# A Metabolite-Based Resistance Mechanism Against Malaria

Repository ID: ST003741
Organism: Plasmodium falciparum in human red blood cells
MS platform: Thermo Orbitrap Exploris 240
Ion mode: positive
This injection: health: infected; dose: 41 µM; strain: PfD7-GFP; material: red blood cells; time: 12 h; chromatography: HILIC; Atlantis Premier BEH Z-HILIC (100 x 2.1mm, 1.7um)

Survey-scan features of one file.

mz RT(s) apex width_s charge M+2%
191.1387 710 6.0e4 6 - -
89.3129 710 5.8e4 14 - -
741.0638 710 4.8e4 13 - -
130.1588 711 3.8e5 18 - -
283.1430 711 5.6e4 10 - -
349.0397 711 5.3e4 13 - -
349.0426 711 5.0e4 8 - -
735.0500 711 4.6e4 8 - -
125.1071 711 4.4e4 165 - -
482.0911 712 3.0e5 7 1 -
372.0390 712 1.0e5 16 1 -
538.0107 712 4.6e4 7 - -
97.0758 713 8.8e4 407 - -
138.0579 713 8.7e4 7 - -
432.0559 713 5.9e4 7 - -
88.0391 713 4.8e4 7 - -
520.0378 713 4.7e4 8 - -
273.9879 714 6.0e4 8 - -
232.9613 714 5.1e4 6 - -
178.0084 715 6.0e4 8 - -
334.3373 715 4.9e4 138 - -
205.0815 715 1.0e5 6 - -
249.1077 717 2.1e5 7 1 -
336.1396 717 1.9e5 7 - -
74.0980 721 6.0e4 4 - -
364.1168 721 4.4e4 8 - -
118.0860 722 4.1e5 16 - -
194.1172 723 3.7e5 9 - -
175.1438 725 3.9e5 6 1 -
504.1230 725 1.4e5 9 1 -
240.0288 725 7.0e4 10 - -
441.1908 725 5.3e4 8 - -
178.0584 726 4.3e5 7 1 -
619.3524 726 2.5e5 39 - -
258.0016 726 1.8e5 9 - -
254.9934 726 1.6e5 10 - -
274.1030 726 1.6e5 6 - -
200.0403 726 1.2e5 9 - -
258.9994 726 1.0e5 9 - -
259.9970 726 7.6e4 9 - -
111.0551 726 6.4e4 16 - -
526.1048 726 5.8e4 7 - -
216.0142 726 4.4e4 9 - -
110.0711 727 3.3e5 18 1 -
72.0806 727 2.3e5 85 - -
115.0878 727 1.7e5 18 - -
490.2500 727 1.6e5 7 1 -
157.0735 727 1.1e5 18 - -
74.0949 727 8.6e4 10 - -
184.0785 727 7.4e4 7 - -
194.0323 727 6.8e4 6 - -
203.2227 727 6.0e4 10 - -
161.0933 728 8.8e4 18 - -
306.1291 728 6.9e4 7 - -
320.0907 728 4.9e4 7 - -
189.1526 728 1.0e5 8 - -
260.1965 728 5.4e4 8 - -
841.3326 728 4.3e4 6 - -
214.2526 729 4.3e4 210 - -
344.2273 731 6.8e4 289 - -
84.0805 731 6.5e4 8 - -
191.0660 731 5.6e4 6 - -
841.1663 731 4.3e4 11 - -
118.0860 732 4.3e5 7 - -
194.1171 732 3.5e5 5 - -
130.0860 732 2.7e5 9 - -
574.0936 732 2.7e5 9 1 -
73.7910 733 4.6e5 4 - -
708.0793 733 1.0e5 6 - -
606.0833 733 6.0e4 26 - -
130.1588 734 3.7e5 8 - -
189.1542 734 1.9e5 7 - -
172.0715 734 8.8e4 9 - -
857.3676 734 6.1e4 7 - -
724.0532 734 4.4e4 10 - -
664.1450 735 1.4e5 10 1 -
388.2535 735 5.5e4 176 - -
799.1582 735 5.5e4 7 - -
241.1292 735 5.1e4 6 - -
394.3522 735 5.0e4 290 - -
301.1518 736 5.9e4 6 - -
368.2191 736 5.1e4 14 - -
351.5348 736 4.6e4 9 - -
851.9705 736 4.3e4 11 3 -
619.0181 737 3.0e5 34 1 -
375.1981 737 1.5e5 6 - -
425.1959 737 1.4e5 9 1 -
383.1490 737 1.3e5 7 - -
656.8816 737 1.2e5 13 - -
692.5750 737 1.1e5 6 2 -
263.0523 737 1.1e5 15 - -
147.0762 737 7.3e4 7 - -
438.3782 737 6.9e4 294 - -
841.2772 737 6.9e4 9 - -
852.1389 737 6.3e4 9 3 -
748.0678 737 5.0e4 11 - -
295.0953 737 4.6e4 5 - -
239.1057 738 4.8e5 6 1 -
228.1954 738 3.0e5 6 1 -
657.3724 738 2.9e5 9 2 -
335.0633 738 2.6e5 6 1 -
292.0576 738 1.8e5 6 - -
170.1173 738 1.7e5 7 - -
702.0716 738 1.6e5 12 1 -
619.6867 738 1.6e5 37 3 -
683.0884 738 1.5e5 8 2 -
184.0731 738 1.3e5 6 - -
721.0332 738 1.3e5 11 1 -
287.0803 738 9.2e4 56 - -
720.0349 738 8.9e4 13 - -
276.1953 738 8.6e4 6 - -
542.0674 738 7.7e4 7 - -
186.2213 738 6.5e4 20 - -
166.0302 738 6.4e4 6 - -
763.0319 738 6.3e4 11 - -
122.0810 738 5.8e4 10 - -
247.0934 738 5.7e4 7 - -
690.5709 738 5.1e4 7 2 -
692.0747 738 5.0e4 7 - -
614.3459 738 4.8e4 6 - -
198.0887 738 4.6e4 7 - -
586.8381 739 2.7e5 16 - -
306.1291 739 2.7e5 6 - -
188.1278 739 1.3e5 7 - -
764.0395 739 8.2e4 10 - -
779.5172 739 8.1e4 6 - -
144.0653 739 7.1e4 356 - -
168.0686 739 5.9e4 7 - -
843.6120 739 5.7e4 5 - -
244.1903 739 4.7e4 6 - -
205.0815 740 1.1e5 7 - -
156.0797 740 6.4e4 19 - -
336.3103 740 5.9e4 167 - -
124.0521 740 4.6e4 11 - -
123.0580 740 4.6e4 12 - -
253.0815 741 8.4e4 7 - -
205.1543 741 7.4e4 15 - -
522.2021 741 6.8e4 7 - -
263.0821 741 5.9e4 9 - -
234.0870 741 5.2e4 11 - -
194.1172 743 3.6e5 5 - -
586.3366 744 4.3e5 16 1 -
371.0357 744 5.2e4 24 - -
841.1099 746 4.3e4 7 - -
182.9848 747 6.9e4 68 - -
621.8548 748 8.0e4 17 2 -
184.9852 749 4.0e5 56 - -
274.1030 754 1.8e5 7 - -
191.0659 755 6.9e4 13 - -
276.1185 760 1.7e5 7 1 -
483.9361 761 4.4e4 21 3 -
725.4003 763 9.1e4 22 1 -
74.0972 764 1.9e5 6 - -
194.1172 764 3.4e5 15 - -
103.1227 765 8.4e4 108 - -
171.1489 766 2.8e5 56 - -
213.0901 766 1.2e5 7 - -
263.0870 768 5.3e4 9 - -
243.1574 769 1.2e5 10 2 -
725.9019 770 6.3e4 23 - -
118.0860 773 4.7e5 28 - -
244.1652 773 1.9e5 6 1 -
219.1336 773 6.4e4 6 - -
283.9668 774 4.6e4 7 - -
314.0912 776 1.1e5 6 1 -
164.0081 776 9.8e4 11 - -
373.9109 776 9.5e4 10 - -
292.1135 776 7.2e4 6 - -
262.9066 776 5.6e4 7 - -
452.8430 776 5.4e4 9 - -
298.0963 777 1.5e5 8 1 -
250.0931 777 1.1e5 6 - -
528.8378 777 8.6e4 8 - -
273.1383 777 7.8e4 50 - -
448.8338 777 5.3e4 8 - -
852.1381 777 4.6e4 23 - -
255.0464 777 1.3e5 7 - -
392.8815 777 1.1e5 9 - -
221.0765 777 6.6e4 7 - -
430.8611 778 2.4e5 9 - -
188.9573 778 1.8e5 27 - -
190.9569 778 1.6e5 28 - -
335.9312 778 1.5e5 11 - -
332.8843 778 1.0e5 11 - -
236.9566 778 9.3e4 33 - -
293.9069 778 8.3e4 11 - -
260.0526 778 8.1e4 7 - -
391.8836 778 7.1e4 10 - -
393.3385 778 6.7e4 51 - -
142.9478 778 5.3e4 10 - -
350.0571 778 4.5e4 18 - -
348.0697 778 4.5e4 20 - -
344.0653 779 2.1e5 6 1 -
495.1009 779 1.4e5 6 - -
615.3492 779 9.1e4 17 - -
112.0503 779 5.5e4 7 - -
149.9305 779 4.9e4 27 - -
362.0759 779 4.3e4 7 - -
294.9046 780 1.2e5 11 - -
70.0650 780 1.2e5 6 - -
482.3382 780 6.3e4 29 - -
714.8086 781 1.0e5 6 - -
796.9470 781 8.9e4 9 - -
757.3002 781 7.0e4 6 - -
147.9308 781 5.5e4 25 - -
714.6413 782 9.9e4 11 - -
237.9545 782 9.9e4 50 - -
114.0547 782 9.3e4 181 - -
714.7245 782 9.2e4 9 - -
647.2300 782 8.5e4 6 - -
523.1652 782 5.9e4 12 - -
890.7641 782 5.8e4 14 - -
524.9683 782 5.4e4 10 - -
342.6238 782 4.9e4 13 - -
614.3462 783 3.1e5 26 3 -
197.1005 783 3.1e5 11 1 -
175.1251 783 2.2e5 7 - -
127.0976 783 2.0e5 10 - -
779.6992 783 1.4e5 15 - -
759.4513 783 1.1e5 6 - -
779.8810 783 8.4e4 9 - -
213.0745 783 8.1e4 11 - -
175.0863 783 6.4e4 8 - -
852.3054 783 5.4e4 10 - -
416.2133 783 5.4e4 16 - -
426.9917 783 5.0e4 9 - -
287.1538 783 4.4e4 52 - -
118.0860 784 4.3e5 5 - -
857.4678 784 2.8e5 8 - -
779.5168 784 2.3e5 6 - -
779.6082 784 2.3e5 6 - -
857.5680 784 1.4e5 6 - -
857.1672 784 1.3e5 6 - -
545.1834 784 8.9e4 6 - -
799.3686 784 8.7e4 8 - -
841.2773 784 7.9e4 11 - -
427.9894 784 7.6e4 10 - -
469.1885 784 7.3e4 7 - -
168.0653 784 6.9e4 51 - -
144.9819 784 6.5e4 63 - -
621.3177 784 6.0e4 6 - -
799.2634 784 5.5e4 12 - -
329.0150 784 5.3e4 8 - -
70.0638 784 4.9e4 6 - -
857.0660 784 4.9e4 11 - -
799.3156 784 4.9e4 8 - -
246.1808 784 4.8e4 7 - -
796.8938 784 4.7e4 7 - -
116.0704 785 4.6e5 7 - -
158.0921 785 3.7e5 6 - -
447.2067 785 2.7e5 6 1 -
70.0650 785 2.7e5 5 - -
857.3675 785 2.5e5 9 - -
180.1353 785 1.9e5 7 - -
157.1081 785 1.9e5 6 - -
857.2676 785 1.7e5 6 - -
112.0867 785 1.5e5 7 - -
355.2501 785 1.0e5 6 - -
843.6664 785 9.2e4 9 - -
841.1655 785 8.6e4 8 - -
714.9753 785 7.5e4 12 - -
182.1358 785 7.1e4 6 - -
757.2511 785 5.0e4 9 - -
841.5007 785 4.7e4 13 - -
168.1228 785 4.5e4 238 - -
96.0442 785 4.3e4 199 - -
384.2950 785 4.3e4 204 - -
130.0973 786 3.1e5 7 - -
779.3347 786 1.1e5 16 - -
567.1653 786 1.1e5 7 - -
188.1153 786 8.7e4 8 - -
129.1133 786 8.6e4 8 - -
857.7686 786 8.1e4 3 - -
471.1032 786 6.1e4 8 - -
506.9953 786 5.8e4 10 - -
371.2120 786 5.7e4 7 - -
98.0598 786 5.7e4 81 - -
292.1974 786 5.2e4 6 - -
238.9520 786 4.6e4 45 - -
843.4982 786 4.3e4 6 - -
857.8688 786 4.3e4 15 - -
121.0872 786 4.3e4 11 - -
295.0773 787 2.5e5 11 - -
375.2231 787 1.7e5 6 - -
779.7904 787 1.7e5 8 - -
857.6681 787 1.2e5 6 - -
779.4255 787 1.0e5 14 - -
843.6102 787 7.9e4 7 - -
358.1844 787 7.0e4 7 - -
311.0513 787 6.3e4 11 - -
604.9721 787 6.0e4 11 - -
510.1585 788 7.8e4 7 - -
525.9660 788 4.7e4 10 - -
666.1308 788 4.4e4 9 - -
614.1614 788 4.3e4 23 - -
714.5575 789 6.3e4 12 - -
415.0359 789 4.4e4 13 - -
218.9839 789 1.1e5 51 - -
188.1754 789 9.6e4 9 - -
430.8610 792 2.2e5 14 - -
249.0713 792 1.4e5 7 - -
392.8814 792 9.6e4 14 - -
262.9065 792 5.0e4 14 - -
332.8842 794 9.1e4 16 - -
275.9341 794 8.8e4 48 - -
414.8634 794 8.1e4 13 - -
248.0873 794 7.3e4 9 - -
308.0637 795 1.6e5 7 - -
452.8430 795 6.2e4 13 - -
391.8835 795 6.0e4 15 - -
759.5012 796 5.4e4 7 - -
124.0391 797 6.7e4 37 - -
358.0292 798 1.1e5 15 1 -
194.1172 799 4.5e5 57 - -
125.0707 801 6.0e4 359 - -
857.7685 801 5.7e4 10 - -
890.9400 801 5.7e4 6 - -
857.0674 801 4.6e4 16 - -
714.6415 802 6.5e4 6 - -
857.1669 803 8.5e4 7 - -
843.7775 803 7.8e4 5 - -
852.4725 803 5.1e4 13 - -
714.8085 803 4.5e4 8 - -
89.0973 803 1.6e5 8 - -
169.0945 803 1.5e5 9 - -
779.3352 803 1.1e5 4 - -
136.1061 803 8.8e4 7 - -
779.8815 803 7.8e4 5 - -
186.0773 803 7.7e4 48 - -
759.3508 803 7.5e4 6 - -
335.0733 803 6.4e4 6 - -
399.9834 803 6.2e4 9 - -
489.1713 803 5.2e4 5 - -
152.1293 803 4.6e4 6 - -
587.1485 803 4.5e4 5 - -
267.0712 803 4.5e4 7 - -
779.6995 804 8.6e4 13 - -
129.1020 804 8.3e4 38 - -
213.0979 804 8.1e4 6 - -
184.0773 804 7.1e4 9 - -
482.1526 804 7.0e4 8 - -
210.1122 804 5.8e4 61 - -
714.7248 804 5.6e4 12 - -
857.5685 805 1.2e5 7 - -
779.5170 805 1.0e5 18 - -
779.7908 805 7.6e4 14 - -
890.7062 805 6.3e4 8 - -
184.0675 805 6.2e4 12 - -
799.3167 805 5.8e4 6 - -
890.6460 805 5.7e4 9 - -
290.1454 805 4.7e4 7 - -
796.8942 807 4.5e4 8 - -
797.2113 807 4.4e4 14 - -
86.0962 808 1.6e5 15 - -
103.1228 809 1.4e5 9 - -
262.1394 809 1.0e5 11 - -
843.7227 809 5.1e4 11 - -
425.1960 810 6.1e4 13 - -
364.0648 811 1.2e5 13 - -
841.2221 811 6.5e4 8 3 -
205.1179 812 1.6e5 6 - -
273.2533 812 5.5e4 16 - -
241.0308 813 4.6e5 7 1 -
249.0450 813 1.7e5 7 - -
304.0318 813 5.9e4 19 - -
305.1088 813 4.3e4 6 - -
375.3211 814 2.1e5 32 1 -
252.1438 814 4.5e4 55 - -
349.2076 815 1.2e5 7 - -
184.0677 815 7.7e4 13 - -
759.4014 815 6.1e4 9 - -
261.0367 815 8.7e4 15 - -
313.0291 815 7.8e4 15 - -
511.0956 815 6.4e4 6 - -
890.5867 815 4.6e4 3 - -
708.5103 815 4.5e4 36 - -
184.0784 816 7.0e4 34 - -
233.1856 816 6.1e4 28 - -
797.1059 816 5.9e4 10 - -
237.0155 817 1.2e5 12 - -
243.0262 817 9.5e4 19 - -
799.1575 817 6.1e4 15 - -
797.1582 817 5.1e4 10 - -
289.1502 817 4.8e4 7 - -
219.0050 818 1.3e5 13 - -
841.1101 818 4.8e4 7 - -
191.1023 819 1.6e5 9 - -
273.0367 819 1.5e5 14 - -
797.3694 820 8.2e4 5 - -
374.3008 821 1.1e5 7 - -
759.4517 821 4.8e4 9 - -
133.0923 822 6.5e4 8 - -
843.7782 823 8.5e4 12 - -
893.3526 823 7.0e4 7 - -
890.7643 823 6.8e4 6 - -
156.0766 823 6.6e4 10 - -
890.7051 823 5.4e4 6 - -
174.1598 823 5.4e4 9 - -
759.3012 823 4.6e4 26 - -
232.1653 823 4.6e4 6 - -
